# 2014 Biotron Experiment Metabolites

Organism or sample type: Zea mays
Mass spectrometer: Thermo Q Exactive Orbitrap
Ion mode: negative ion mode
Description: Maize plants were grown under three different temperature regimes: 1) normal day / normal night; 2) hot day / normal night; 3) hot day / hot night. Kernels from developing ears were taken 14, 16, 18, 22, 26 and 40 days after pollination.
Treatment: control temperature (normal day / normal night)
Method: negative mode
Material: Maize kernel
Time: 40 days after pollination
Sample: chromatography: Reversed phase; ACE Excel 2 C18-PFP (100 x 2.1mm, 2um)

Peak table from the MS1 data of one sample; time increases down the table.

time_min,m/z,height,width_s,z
13.87,297.243,2.5e5,6,-
13.87,142.982,9.8e4,3,-
13.88,365.230,3.9e4,6,1
13.88,412.036,3.4e4,8,-
13.88,343.025,2.9e4,7,-
13.89,477.024,1.5e5,8,-
13.89,399.007,6.3e4,8,-
13.89,393.171,7.7e4,19,-
13.89,222.077,7.4e4,5,1
13.89,429.154,6.5e4,6,1
13.90,363.031,1.1e5,7,1
13.90,298.246,4.9e4,6,-
13.90,401.004,2.9e4,7,-
13.90,87.008,1.3e5,3,-
13.91,361.167,2.5e5,6,1
13.91,96.960,1.2e5,2,-
13.91,140.986,1.5e5,5,-
13.91,529.301,8.8e4,5,-
13.91,112.972,6.7e4,8,-
13.92,367.215,4.3e4,4,-
13.93,485.179,4.8e4,19,1
13.93,327.180,3.4e4,19,-
13.94,87.008,1.5e5,24,-
13.94,142.982,1.0e5,6,-
13.94,267.196,5.8e4,5,1
13.95,379.209,1.4e5,8,-
13.95,447.197,3.5e4,8,-
13.96,96.960,1.1e5,5,-
13.96,325.238,4.0e4,6,-
13.96,377.194,2.9e4,4,-
13.97,309.207,1.6e5,6,1
13.97,380.213,3.2e4,7,-
13.98,294.215,4.1e4,12,-
13.98,92.006,1.9e5,46,-
13.98,144.977,5.1e4,17,-
14.00,339.254,3.5e4,6,-
14.00,871.552,3.2e4,24,-
14.00,311.183,3.0e4,5,-
14.01,243.196,1.6e5,5,1
14.01,165.041,6.4e4,6,-
14.01,75.008,6.4e4,194,-
14.02,140.986,1.7e5,8,-
14.03,298.246,4.3e4,13,-
14.03,233.154,1.5e5,6,1
14.03,373.070,4.4e4,8,-
14.04,634.332,6.7e4,7,1
14.05,142.982,1.1e5,6,-
14.05,641.122,2.9e4,5,1
14.06,113.018,4.7e4,4,-
14.07,225.149,6.5e4,4,1
14.07,112.954,5.2e4,11,-
14.07,257.131,8.9e4,5,-
14.08,267.160,1.6e5,5,1
14.08,113.017,5.1e4,6,-
14.09,271.227,4.4e4,5,-
14.10,98.955,8.8e4,34,-
14.10,489.307,4.1e4,5,1
14.10,349.206,3.2e4,7,-
14.10,89.024,1.6e5,23,-
14.10,112.972,5.0e4,3,-
14.10,241.181,3.5e4,5,-
14.13,326.187,1.6e5,9,-
14.13,573.290,5.7e4,4,1
14.14,505.301,2.8e5,4,1
14.14,142.982,1.2e5,26,-
14.14,291.160,4.4e4,8,1
14.15,293.212,3.1e5,12,1
14.16,267.196,1.6e5,5,1
14.20,325.238,1.0e5,5,1
14.21,113.017,4.5e4,6,-
14.23,140.986,1.6e5,9,-
14.23,100.961,7.1e4,109,-
14.24,594.964,1.1e5,16,-
14.25,307.195,4.5e4,5,-
14.26,120.996,3.0e4,4,-
14.26,361.207,4.8e4,4,1
14.29,89.024,1.6e5,10,-
14.29,409.236,7.0e4,12,1
14.30,271.227,8.8e4,4,1
14.30,405.192,3.9e4,4,-
14.31,408.275,3.1e4,4,1
14.33,394.260,5.4e4,4,-
14.33,407.187,5.1e4,17,-
14.34,340.203,1.1e5,21,-
14.35,265.127,2.1e5,5,1
14.36,760.558,4.9e4,28,-
14.37,314.241,2.9e4,6,-
14.37,140.986,1.4e5,5,-
14.38,299.259,1.1e5,9,-
14.40,358.166,3.0e4,4,1
14.42,90.993,2.9e4,2,-
14.43,140.986,1.6e5,3,-
14.43,89.024,1.6e5,6,-
14.43,239.067,1.5e5,5,1
14.43,294.215,3.4e4,6,-
14.44,381.231,2.9e5,4,1
14.45,87.008,1.2e5,58,-
14.45,939.602,3.6e4,9,-
14.45,307.195,2.0e5,6,1
14.46,267.196,9.4e4,5,1
14.46,977.582,6.1e4,32,-
14.46,112.972,5.6e4,11,-
14.46,435.251,5.4e4,12,-
14.46,112.953,4.2e4,4,-
14.47,988.618,2.0e5,36,-
14.48,140.986,1.4e5,5,-
14.49,93.007,7.7e4,3,-
14.49,975.584,1.2e5,37,-
14.50,989.620,5.1e4,30,-
14.51,89.024,1.5e5,9,-
14.52,425.257,1.7e5,5,1
14.53,976.585,6.5e4,36,-
14.54,140.986,1.6e5,7,-
14.54,142.981,1.1e5,1,-
14.55,469.283,7.7e4,5,1
14.55,113.017,4.2e4,10,-
14.55,513.311,3.5e4,4,-
14.58,243.196,3.2e4,17,-
14.59,387.114,5.5e4,103,-
14.60,286.944,1.3e5,5,1
14.61,257.212,6.2e4,5,-
14.61,290.938,3.4e4,5,-
14.61,92.006,1.7e5,4,-
14.62,314.241,3.1e4,6,-
14.63,269.212,9.9e4,6,1
14.63,271.227,3.8e4,5,-
14.66,100.961,6.9e4,10,-
14.68,255.197,3.9e4,5,-
14.69,112.973,6.3e4,14,-
14.70,253.127,1.8e5,6,1
14.71,363.215,6.8e4,7,-
14.72,98.955,8.0e4,11,-
14.72,277.144,4.2e4,6,-
14.74,281.212,3.1e4,6,-
14.74,445.299,8.5e4,16,-
14.75,341.233,3.9e4,7,1
14.75,431.202,2.9e4,6,-
14.77,140.986,1.7e5,7,-
14.77,515.238,5.3e4,23,1
14.79,140.986,1.6e5,1,-
14.81,308.223,4.8e4,5,1
14.82,351.221,1.1e5,5,1
14.82,100.961,7.9e4,9,-
14.85,234.150,3.1e4,5,-
14.86,225.061,5.1e4,268,-
14.88,140.986,1.9e5,6,-
14.89,442.297,5.3e4,5,1
14.91,644.961,7.8e4,21,-
14.92,903.515,7.9e4,89,-
14.92,269.212,1.9e5,6,1
14.93,333.220,7.5e4,12,-
14.94,337.199,3.5e4,5,-
14.94,142.982,1.5e5,27,-
14.95,239.060,9.0e4,6,-
14.95,345.186,4.3e4,4,1
14.95,956.665,3.0e4,44,-
14.95,165.041,3.5e4,11,-
14.96,479.081,1.1e5,6,1
14.96,395.246,5.9e4,5,1
14.96,473.034,3.4e4,5,-
14.97,100.961,9.1e4,10,-
14.98,971.500,3.1e4,29,-
14.98,793.514,3.8e4,31,1
15.00,321.210,2.9e5,6,1
15.00,890.685,3.8e4,70,-
15.01,140.986,1.8e5,6,-
15.01,144.977,6.5e4,41,-
15.02,112.972,7.0e4,12,-
15.02,90.994,3.7e4,10,-
15.03,113.016,3.5e4,5,-
15.05,144.977,6.6e4,7,-
15.05,140.986,1.9e5,2,-
15.05,142.982,1.4e5,4,-
15.05,836.528,1.4e5,148,-
15.06,100.961,1.1e5,3,-
15.07,249.149,2.2e5,5,1
15.07,888.677,1.8e5,95,-
15.08,860.537,7.7e4,79,1
15.09,350.269,4.0e4,4,1
15.10,969.492,1.4e5,80,1
15.10,902.512,2.6e5,137,-
15.10,395.244,4.4e4,6,-
15.10,837.531,3.3e4,96,-
15.11,142.982,1.6e5,4,-
15.13,859.537,1.5e5,105,-
15.13,889.683,1.1e5,83,-
15.13,568.361,3.3e4,7,-
15.14,113.018,4.4e4,3,-
15.16,140.986,1.9e5,5,-
15.16,113.110,2.9e4,10,-
15.19,140.986,1.9e5,2,-
15.19,311.223,6.2e4,7,1
15.20,271.227,3.0e5,5,1
15.20,112.972,6.2e4,8,-
15.20,339.215,4.7e4,5,-
15.20,90.994,3.2e4,8,-
15.23,91.013,3.4e4,41,-
15.24,112.955,3.9e4,7,-
15.24,100.961,1.1e5,10,-
15.25,363.215,7.2e4,5,-
15.26,337.199,6.5e4,4,1
15.26,296.230,7.4e4,7,-
15.26,389.247,6.0e4,4,1
15.26,113.018,3.4e4,5,-
15.28,326.189,6.2e4,5,-
15.29,140.986,1.9e5,4,-
15.29,399.275,7.6e4,5,1
15.31,100.961,1.2e5,4,-
15.31,112.972,6.2e4,5,-
15.34,473.282,3.5e4,11,1
15.35,140.986,1.9e5,5,-
15.35,964.621,7.3e4,24,-
15.36,611.159,3.1e4,5,-
15.38,100.961,1.1e5,7,-
15.41,140.986,1.9e5,2,-
15.41,113.018,4.1e4,3,-
15.41,112.954,3.4e4,3,-
15.42,748.521,3.8e4,124,-
15.42,297.244,1.4e5,7,1
15.43,951.585,3.3e4,21,-
15.44,509.011,3.2e4,5,-
15.45,511.008,3.0e4,5,-
15.46,100.961,1.1e5,3,-
15.47,140.986,1.9e5,5,-
15.48,144.977,7.9e4,22,-
15.49,747.513,1.0e5,139,-
15.51,106.041,1.8e5,1,-
15.52,140.986,1.9e5,4,-
15.52,363.215,7.4e4,6,1
15.52,410.273,3.0e4,5,-
15.54,112.972,6.0e4,3,-
15.54,113.017,4.5e4,7,-
15.54,90.994,3.3e4,21,-
15.55,356.186,1.5e5,5,1
15.57,140.986,1.8e5,2,-
15.57,100.961,1.1e5,5,-
15.57,87.008,1.0e5,69,-
15.59,220.147,3.2e4,6,-
15.60,309.145,4.1e4,14,-
15.60,142.982,1.9e5,29,-
15.60,98.955,1.4e5,61,-
15.61,481.179,3.3e4,5,-
15.61,746.505,2.6e5,141,-
15.61,140.986,2.0e5,2,-
15.61,751.075,1.6e5,5,1
15.61,345.205,1.2e5,5,1
15.62,413.191,9.0e4,5,-
15.62,323.223,4.1e4,5,-
15.63,142.982,1.7e5,4,-
15.63,387.156,5.8e4,5,1
15.63,378.301,5.3e4,6,-
15.64,988.632,1.5e5,25,-
15.65,112.972,5.9e4,8,-
15.65,112.953,4.4e4,4,-
15.67,694.956,4.9e4,23,-
15.67,113.018,4.2e4,3,-
15.68,144.977,8.5e4,16,-
15.68,113.110,3.2e4,2,-
15.69,987.624,2.5e5,31,-
15.69,989.635,5.2e4,26,-
15.72,832.607,2.6e5,131,-
15.72,140.986,2.0e5,7,-
15.72,92.007,1.5e5,43,-
15.73,813.491,7.3e4,119,1
15.73,844.608,4.9e4,135,-
15.74,142.982,1.9e5,5,-
15.74,655.422,4.9e4,5,1
15.74,112.954,4.4e4,8,-
15.74,701.426,3.6e4,4,-
15.78,326.233,4.6e4,5,1
15.78,113.017,4.6e4,3,-
15.82,112.953,3.9e4,2,-
15.82,142.982,1.8e5,6,-
15.82,112.972,7.4e4,7,-
15.83,100.961,1.3e5,15,-
15.83,144.977,9.1e4,7,-
15.85,239.060,8.9e4,6,-
15.85,140.986,2.1e5,9,-
15.85,857.676,2.9e4,93,-
15.86,313.078,4.7e4,7,-
15.86,423.252,3.3e4,26,-
15.87,98.955,1.3e5,5,-
15.87,857.520,1.0e5,24,-
15.87,712.493,8.1e4,25,-
15.91,100.961,1.3e5,4,-
15.91,696.470,8.7e4,133,-
15.92,858.521,5.7e4,21,-
15.92,392.317,1.9e5,5,1
15.92,713.496,3.5e4,23,-
15.93,271.227,5.6e4,32,-
15.94,908.560,3.5e4,5,-
15.95,140.986,2.1e5,1,-
15.95,100.961,1.1e5,1,-
15.95,112.972,6.2e4,4,-
15.96,721.502,1.4e5,141,-
15.96,112.953,4.7e4,6,-
15.96,599.077,3.2e4,4,1
15.98,859.626,4.8e4,121,1
16.01,140.986,2.1e5,5,-
16.02,356.186,1.6e5,5,1
16.03,426.301,6.9e4,5,1
16.04,142.982,1.7e5,6,-
16.05,140.986,2.0e5,4,-
16.05,100.961,1.3e5,7,-
16.06,983.595,2.0e5,12,1
16.06,900.593,4.6e4,81,-
16.07,112.953,4.4e4,3,-
16.08,985.603,4.8e4,12,-
16.09,831.597,1.3e5,132,-
16.09,722.505,6.2e4,131,-
16.10,695.465,1.9e5,137,-
16.10,142.982,1.8e5,3,-
16.10,113.017,4.6e4,10,-
16.10,858.623,7.9e4,131,-
16.12,144.977,8.8e4,27,-
16.12,671.467,7.7e4,126,1
16.13,828.574,1.7e5,103,-
16.13,790.598,4.0e4,118,-
16.13,457.183,3.5e4,8,1
16.13,830.591,2.7e5,136,-
16.15,123.056,3.1e4,56,-
16.16,112.972,6.3e4,2,-
16.16,896.563,2.8e4,71,-
16.17,100.961,1.3e5,7,-
16.19,119.947,2.9e4,2,-
16.20,92.007,1.3e5,2,-
16.22,826.558,3.9e4,131,-
16.23,82.040,3.7e4,56,-
16.24,140.986,2.2e5,9,-
16.24,809.516,7.8e4,83,-
16.24,253.217,3.3e4,5,-
16.24,686.476,2.9e4,21,-
16.25,538.127,3.3e4,33,1
16.26,449.267,9.3e4,38,-
16.27,140.986,2.2e5,3,-
16.28,142.982,1.9e5,10,-
16.28,681.295,8.5e4,6,1
16.28,938.537,7.3e4,79,-
16.29,100.961,1.4e5,8,-
16.29,831.505,1.0e5,26,-
16.30,845.612,2.9e4,93,-
16.30,898.578,4.5e4,82,-
16.31,140.986,2.1e5,2,-
16.32,810.522,4.0e4,76,-
16.33,832.508,5.6e4,26,-
16.35,141.067,4.4e4,91,-
16.38,697.474,3.1e4,99,-
16.38,870.668,3.7e4,8,-
16.38,450.271,3.0e4,31,-
16.39,264.072,4.1e4,87,-
16.39,113.110,3.2e4,21,-
16.39,142.982,2.3e5,6,-
16.39,800.590,4.3e4,8,1
16.40,486.398,1.6e5,18,1
16.40,387.114,5.5e4,8,-
16.40,717.430,5.4e4,6,-
16.40,425.164,5.1e4,7,-
16.40,785.416,4.5e4,6,1
16.40,122.976,3.0e4,60,-
16.40,483.195,2.3e5,7,1
16.40,114.990,1.8e5,488,-
16.40,100.961,1.4e5,6,-
16.40,649.444,8.4e4,6,1
16.40,559.474,7.9e4,5,1
16.40,687.158,4.0e4,7,1
16.40,227.077,3.1e4,5,-
16.40,182.977,2.9e4,12,-
16.41,111.007,1.1e5,5,-
16.41,581.455,9.1e4,6,1
16.41,364.210,6.6e4,7,1
16.41,552.186,4.1e4,6,1
16.42,98.955,1.4e5,22,-
16.42,218.067,5.4e4,77,-
16.42,176.949,4.1e4,4,-
16.42,115.003,2.9e4,14,-
16.42,384.934,3.0e5,110,1
16.42,140.986,2.2e5,13,-
16.42,619.169,6.5e4,8,1
16.42,889.683,5.8e4,8,1
16.42,345.241,5.0e4,5,1
16.43,452.922,1.4e5,106,-
16.43,551.183,1.4e5,7,-
16.43,842.635,1.0e5,8,-
16.43,126.905,7.5e4,90,-
16.43,536.180,6.3e4,54,-
16.43,925.378,3.9e4,35,1
16.44,181.071,9.8e4,234,-
16.44,744.954,3.1e4,26,-
16.45,843.639,5.6e4,8,1
16.45,329.233,3.0e4,7,-
16.47,112.954,4.4e4,2,-
16.49,144.977,7.8e4,6,-
16.50,407.203,1.0e5,21,1
16.54,299.259,3.3e4,6,-
16.55,112.973,8.3e4,6,-
16.55,90.994,3.6e4,4,-
16.55,520.909,6.1e4,91,-
16.56,140.986,1.9e5,2,-
16.58,100.961,1.4e5,6,-
16.58,622.440,3.0e4,9,-
